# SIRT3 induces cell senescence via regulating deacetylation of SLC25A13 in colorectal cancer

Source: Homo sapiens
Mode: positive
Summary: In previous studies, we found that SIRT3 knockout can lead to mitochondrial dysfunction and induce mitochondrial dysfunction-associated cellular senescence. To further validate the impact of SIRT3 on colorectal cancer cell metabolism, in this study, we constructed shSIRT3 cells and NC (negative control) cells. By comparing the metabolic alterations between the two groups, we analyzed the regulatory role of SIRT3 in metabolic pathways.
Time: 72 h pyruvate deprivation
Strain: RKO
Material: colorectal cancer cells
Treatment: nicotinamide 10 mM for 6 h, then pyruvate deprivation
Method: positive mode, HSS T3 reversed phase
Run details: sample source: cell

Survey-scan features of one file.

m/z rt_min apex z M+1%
270.3140 11.38 4.7e5 - -
158.1166 11.38 3.3e5 - -
371.3247 11.39 2.5e6 1 21
453.1858 11.39 2.4e6 1 25
657.1752 11.39 1.6e6 1 37
476.2618 11.39 1.5e6 - -
448.2303 11.39 1.5e6 - -
652.2197 11.39 1.0e6 1 37
546.3181 11.39 9.6e5 1 33
408.3212 11.39 8.3e5 1 32
408.2908 11.39 8.3e5 - -
99.0135 11.39 7.3e5 - -
635.1935 11.39 5.1e5 - -
680.2509 11.39 5.0e5 1 45
140.9906 11.39 4.0e5 - -
588.3571 11.39 3.9e5 - -
419.7537 11.39 3.3e5 - -
99.0553 11.39 3.3e5 - -
242.2102 11.39 3.2e5 - -
100.0577 11.41 8.7e5 - -
265.2671 11.41 6.9e5 - -
277.1782 11.41 5.4e5 - -
271.2253 11.41 4.9e5 - -
420.7615 11.41 3.8e5 - -
253.2149 11.41 3.0e5 - -
524.2956 11.43 2.0e6 1 26
426.2590 11.43 1.8e6 - -
415.2092 11.43 1.6e6 - -
460.2665 11.43 9.6e5 - -
437.1914 11.43 5.6e5 - -
113.0595 11.43 3.1e5 - -
603.2898 11.43 3.0e5 - -
466.3280 11.44 9.4e5 - -
121.0229 11.44 8.2e5 - -
183.0090 11.44 6.3e5 - -
415.3183 11.44 3.4e5 - -
450.2591 11.44 3.2e5 - -
480.3423 11.46 3.3e6 1 31
440.4073 11.46 1.2e6 - -
362.2702 11.46 4.2e5 - -
532.3363 11.46 3.9e5 - -
427.3757 11.46 3.8e5 - -
314.3399 11.47 1.8e6 - -
453.3145 11.47 5.8e5 - -
157.1228 11.47 5.2e5 - -
410.0480 11.47 3.5e5 - -
374.3607 11.49 9.0e5 - -
99.0135 11.49 7.5e5 - -
172.1687 11.49 5.6e5 - -
344.1844 11.49 4.5e5 - -
510.3530 11.50 2.4e6 1 32
490.2881 11.50 1.6e6 - -
510.3895 11.50 8.1e5 - -
248.1387 11.50 4.4e5 - -
811.6637 11.50 3.0e5 - -
98.9839 11.52 3.5e6 - -
128.0885 11.52 9.6e5 - -
316.3074 11.52 6.5e5 - -
385.3403 11.52 6.3e5 - -
209.1525 11.52 3.5e5 - -
599.5000 11.52 3.4e5 - -
227.2105 11.53 1.0e6 - -
269.2460 11.53 9.6e5 - -
768.5477 11.53 9.0e5 1 51
527.2936 11.53 5.6e5 - -
222.1476 11.53 4.8e5 - -
130.1585 11.53 4.0e5 - -
268.6518 11.53 3.5e5 - -
794.5616 11.53 3.1e5 - -
339.2875 11.55 4.2e6 1 23
270.3140 11.55 2.9e6 1 22
250.9987 11.55 2.5e6 - -
140.0100 11.55 2.0e6 - -
252.9957 11.55 1.6e6 - -
174.9912 11.55 7.5e5 - -
372.0639 11.55 7.2e5 - -
211.2076 11.55 7.0e5 - -
374.0608 11.55 5.2e5 - -
232.9912 11.55 5.0e5 - -
251.2356 11.55 4.5e5 - -
231.9927 11.55 4.5e5 - -
283.2616 11.55 3.1e5 - -
476.2601 11.56 7.2e5 - -
329.7700 11.56 3.3e5 - -
431.2040 11.58 5.1e6 1 23
297.1316 11.58 4.0e6 1 22
453.1858 11.58 3.1e6 1 25
133.0641 11.58 1.9e6 - -
245.7319 11.58 1.4e6 - -
448.2295 11.58 1.0e6 - -
384.2573 11.58 5.1e5 - -
90.0084 11.58 4.5e5 - -
265.2511 11.59 4.0e6 1 19
247.1384 11.59 2.0e6 2 32
226.6253 11.59 1.7e6 2 25
187.9995 11.59 1.6e6 - -
99.0136 11.59 1.1e6 - -
173.0953 11.59 7.9e5 - -
247.2408 11.59 6.0e5 - -
153.0103 11.59 5.3e5 - -
454.2905 11.59 4.9e5 - -
221.0109 11.59 4.3e5 - -
77.9990 11.59 4.0e5 - -
366.1919 11.59 3.8e5 - -
111.9681 11.59 3.1e5 - -
131.9737 11.59 3.1e5 - -
89.0084 11.59 3.0e5 - -
236.1050 11.61 3.7e6 2 27
449.3461 11.61 1.9e6 1 37
477.2784 11.61 5.5e5 - -
183.9878 11.61 3.7e5 - -
394.7408 11.61 3.4e5 - -
282.1292 11.62 4.5e6 2 31
414.2130 11.62 3.7e6 - -
796.5649 11.62 3.0e6 - -
751.5066 11.62 2.3e6 1 52
245.1103 11.62 2.1e6 - -
256.6181 11.62 1.9e6 - -
394.2676 11.62 1.4e6 - -
302.6425 11.62 1.0e6 - -
257.6183 11.62 9.1e5 - -
246.2337 11.62 5.9e5 - -
365.3364 11.62 5.8e5 - -
121.1008 11.62 3.5e5 - -
812.4407 11.64 3.0e6 1 43
492.3062 11.64 1.4e6 - -
411.3555 11.64 8.8e5 - -
330.2443 11.64 5.4e5 - -
571.8833 11.64 5.0e5 - -
504.3059 11.64 3.8e5 - -
490.2879 11.65 4.2e6 1 25
311.2561 11.65 2.7e6 - -
866.4760 11.65 1.6e6 - -
882.5073 11.65 1.3e6 - -
413.2130 11.65 1.0e6 - -
295.1161 11.65 1.0e6 - -
277.0940 11.65 8.7e5 - -
81.0450 11.65 8.0e5 - -
253.6005 11.65 7.9e5 - -
99.0134 11.65 7.5e5 - -
281.1369 11.67 4.8e6 1 13
255.5808 11.67 4.3e6 2 26
851.3929 11.67 4.3e6 1 52
846.4375 11.67 3.8e6 1 53
107.0854 11.67 3.1e6 - -
442.1685 11.67 3.1e6 2 47
276.0941 11.67 2.9e6 - -
867.3663 11.67 2.2e6 - -
235.0677 11.67 2.0e6 - -
531.2715 11.67 1.7e6 - -
91.0543 11.67 1.7e6 - -
229.2389 11.67 1.7e6 2 45
468.7174 11.67 1.5e6 - -
299.1473 11.67 1.5e6 - -
119.0829 11.67 1.5e6 - -
501.4966 11.67 1.4e6 - -
584.3159 11.67 1.2e6 - -
264.5861 11.67 1.1e6 - -
251.2517 11.67 1.0e6 - -
561.2933 11.67 9.2e5 - -
397.1988 11.67 8.9e5 - -
515.1336 11.67 7.6e5 - -
105.0698 11.67 6.2e5 - -
284.3295 11.67 5.5e5 - -
601.3410 11.67 5.3e5 - -
518.3218 11.68 2.5e6 1 36
457.4703 11.68 1.3e6 1 31
542.3215 11.68 1.2e6 - -
308.2203 11.68 6.4e5 - -
242.0098 11.68 4.8e5 - -
298.3452 11.68 4.7e5 - -
336.1553 11.70 2.0e6 - -
476.2751 11.70 1.8e6 - -
893.2419 11.70 9.4e5 1 39
96.8412 11.70 8.4e5 - -
99.0137 11.70 7.8e5 - -
338.1523 11.70 5.5e5 - -
482.3581 11.71 4.6e6 1 29
231.1514 11.71 1.4e6 - -
270.1473 11.71 1.3e6 - -
307.7877 11.71 8.4e5 - -
329.7700 11.71 3.8e5 - -
149.1318 11.71 3.1e5 - -
238.0342 11.73 3.3e6 1 11
256.2257 11.73 2.1e6 - -
195.1370 11.73 1.4e6 - -
275.1254 11.73 1.1e6 - -
213.1474 11.73 5.1e5 - -
90.0084 11.73 4.8e5 - -
173.0953 11.74 2.5e6 - -
184.0725 11.74 1.3e6 - -
315.1186 11.74 5.7e5 - -
494.2842 11.74 4.9e5 - -
445.7327 11.74 4.9e5 - -
506.3218 11.74 3.8e5 - -
338.1945 11.74 3.7e5 - -
109.0840 11.74 3.4e5 - -
140.0700 11.74 3.4e5 - -
350.1760 11.74 3.3e5 - -
538.4410 11.76 2.0e6 - -
336.3102 11.76 6.2e5 - -
308.0385 11.76 6.0e5 - -
112.5193 11.76 4.9e5 - -
657.1750 11.76 4.6e5 - -
118.0496 11.76 4.4e5 - -
283.2405 11.76 3.8e5 - -
474.2566 11.77 2.6e6 1 26
253.6004 11.77 2.3e6 2 31
398.4334 11.77 1.5e6 - -
274.1135 11.77 1.4e6 2 35
82.0528 11.77 6.3e5 - -
634.3312 11.77 5.0e5 - -
485.3308 11.77 4.8e5 - -
552.3994 11.77 4.6e5 - -
301.2512 11.77 4.2e5 - -
488.3571 11.77 4.1e5 - -
112.0391 11.77 3.3e5 - -
338.2737 11.77 3.2e5 - -
410.2640 11.79 3.6e6 1 20
236.1632 11.79 1.6e6 - -
506.3581 11.79 1.0e6 - -
434.2638 11.79 8.1e5 - -
548.3682 11.79 8.0e5 - -
386.3241 11.79 6.8e5 - -
377.2257 11.79 6.7e5 - -
84.0831 11.79 5.0e5 - -
121.0644 11.79 3.3e5 - -
111.9681 11.79 3.1e5 - -
352.3190 11.80 3.0e6 - -
288.2517 11.80 8.1e5 - -
297.2407 11.80 5.9e5 - -
77.9990 11.80 4.9e5 - -
153.1267 11.80 4.4e5 - -
107.5172 11.80 3.3e5 - -
99.0553 11.80 3.2e5 - -
227.1992 11.82 6.7e5 - -
209.1889 11.82 6.6e5 - -
392.3111 11.82 5.7e5 - -
308.2927 11.82 5.1e5 - -
334.3086 11.82 5.0e5 - -
434.3369 11.83 3.1e6 1 24
234.1606 11.83 2.0e6 - -
236.1577 11.83 6.6e5 - -
385.2714 11.83 5.4e5 - -
238.2152 11.83 4.9e5 - -
385.0479 11.83 4.3e5 - -
507.3617 11.83 3.8e5 - -
89.0598 11.83 3.0e5 - -
295.1369 11.85 1.0e6 - -
182.0083 11.85 6.8e5 - -
278.2463 11.85 5.3e5 - -
353.3223 11.86 8.6e5 - -
476.3107 11.86 6.0e5 - -
270.2777 11.86 5.8e5 - -
273.6262 11.86 5.4e5 - -
274.1255 11.86 5.1e5 - -
640.3955 11.86 4.3e5 - -
654.4079 11.86 4.0e5 - -
521.2812 11.88 1.7e6 2 43
987.6359 11.88 1.7e6 1 47
361.2716 11.88 1.5e6 - -
509.3771 11.88 8.0e5 - -
532.2773 11.88 7.4e5 - -
337.2719 11.88 5.8e5 - -
219.1732 11.88 4.8e5 - -
123.5790 11.88 3.7e5 - -
789.5437 11.88 3.4e5 - -
610.3315 11.88 3.3e5 - -
225.1838 11.88 3.1e5 - -
524.2730 11.89 1.3e6 - -
278.6082 11.89 1.2e6 2 41
346.2725 11.89 4.8e5 - -
400.7459 11.89 4.2e5 - -
230.2104 11.89 3.1e5 - -
480.3424 11.91 3.9e6 1 27
485.5015 11.91 3.8e6 1 34
84.5084 11.91 9.5e5 - -
300.2702 11.91 9.3e5 - -
454.3273 11.91 6.3e5 - -
530.3212 11.91 3.9e5 - -
777.5790 11.91 3.4e5 - -
653.4028 11.91 3.1e5 - -
764.5531 11.91 3.0e5 - -
508.3736 11.92 2.8e6 - -
400.2784 11.92 2.0e6 1 24
244.2258 11.92 2.0e6 - -
354.3347 11.92 1.1e6 1 31
548.2718 11.92 5.7e5 - -
294.7681 11.94 1.2e6 - -
440.2747 11.94 9.7e5 - -
290.6080 11.94 8.0e5 - -
453.3142 11.94 4.6e5 - -
168.0647 11.95 3.6e5 - -
408.3666 11.95 3.4e5 - -
112.0391 11.95 3.1e5 - -
129.1269 11.97 6.6e5 - -
322.1888 11.97 3.2e5 - -
171.0756 11.97 3.1e5 - -
97.0397 11.97 3.0e5 - -
170.0955 11.98 2.5e6 - -
336.3242 11.98 4.3e5 - -
407.3833 12.00 2.8e6 1 22
466.2903 12.00 2.0e6 1 29
436.2798 12.00 1.4e6 - -
96.8412 12.00 1.2e6 - -
195.1006 12.00 1.2e6 - -
227.1993 12.00 9.6e5 - -
269.1733 12.00 7.2e5 - -
376.2178 12.00 5.6e5 - -
253.2149 12.00 3.3e5 - -
87.1745 12.00 3.1e5 - -
568.4540 12.01 4.1e6 - -
430.8858 12.01 2.4e6 - -
432.8827 12.01 2.0e6 - -
428.8886 12.01 1.2e6 - -
434.8802 12.01 7.7e5 - -
776.5770 12.01 7.3e5 - -
497.3412 12.01 7.0e5 - -
500.2722 12.01 6.6e5 - -
281.2459 12.01 6.4e5 - -
277.2146 12.01 5.5e5 - -
330.2434 12.01 5.0e5 - -
315.0431 12.01 4.6e5 - -
301.2146 12.01 4.3e5 - -
317.0405 12.01 3.8e5 - -
87.3982 12.01 3.6e5 - -
493.3743 12.01 3.5e5 - -
550.2871 12.01 3.2e5 - -
299.2565 12.03 9.3e5 - -
226.1789 12.03 8.9e5 - -
178.0677 12.03 6.3e5 - -
421.1081 12.03 5.9e5 - -
266.6081 12.04 1.0e6 - -
311.6311 12.04 6.4e5 - -
291.6159 12.04 6.2e5 - -
590.3180 12.04 4.1e5 - -
399.3559 12.06 1.1e6 - -
282.9088 12.06 1.1e6 - -
172.9555 12.06 8.2e5 - -
354.9300 12.06 6.4e5 - -
165.9821 12.06 5.2e5 - -
413.3215 12.06 5.0e5 - -
383.3289 12.06 3.4e5 - -
118.0496 12.06 3.1e5 - -
178.9898 12.07 7.7e5 - -
213.9817 12.07 7.4e5 - -
97.9687 12.07 5.8e5 - -
299.6316 12.09 7.9e5 - -
496.3378 12.10 2.1e6 - -
209.1526 12.10 5.3e5 - -
158.1532 12.10 4.8e5 - -
369.3733 12.10 3.7e5 - -
149.0226 12.12 5.1e6 - -
407.7538 12.12 5.0e6 2 46
279.1575 12.12 3.3e6 - -
307.2613 12.12 2.1e6 - -
289.1368 12.12 1.9e6 2 37
370.3297 12.12 1.6e6 - -
309.6501 12.12 1.2e6 - -
330.3047 12.12 1.1e6 2 53
513.5327 12.12 8.9e5 - -
420.2542 12.12 8.0e5 - -
99.0114 12.12 7.6e5 - -
392.7407 12.12 6.7e5 - -
195.9926 12.12 5.5e5 - -
341.3032 12.12 3.9e5 - -
257.2699 12.13 3.0e6 - -
223.9872 12.13 2.1e6 - -
392.2520 12.13 2.0e6 - -
420.7614 12.13 1.7e6 2 63
155.9898 12.13 1.4e6 - -
402.7328 12.13 1.1e6 - -
401.2442 12.13 1.0e6 - -
186.9801 12.13 8.2e5 - -
110.0146 12.13 6.9e5 - -
399.7615 12.13 6.9e5 - -
243.2096 12.13 5.3e5 - -
167.9812 12.13 4.8e5 - -
465.3424 12.13 3.7e5 - -
269.2097 12.13 3.6e5 - -
287.6314 12.15 1.6e6 - -
280.2619 12.15 1.5e6 - -
386.7483 12.15 1.1e6 2 43
183.9879 12.15 1.1e6 - -
414.2517 12.15 1.1e6 - -
389.7249 12.15 1.0e6 - -
112.5193 12.15 1.0e6 - -
378.2407 12.15 1.0e6 - -
772.5191 12.15 9.4e5 2 51
180.0209 12.15 9.1e5 - -
431.7536 12.15 7.2e5 - -
273.7629 12.15 6.6e5 - -
109.9823 12.15 6.5e5 - -
147.1161 12.15 5.7e5 - -
143.9802 12.15 5.4e5 - -
765.5212 12.15 5.1e5 - -
284.2934 12.15 4.9e5 - -
350.1758 12.15 4.6e5 - -
423.7561 12.15 4.1e5 - -
78.5031 12.15 4.0e5 - -
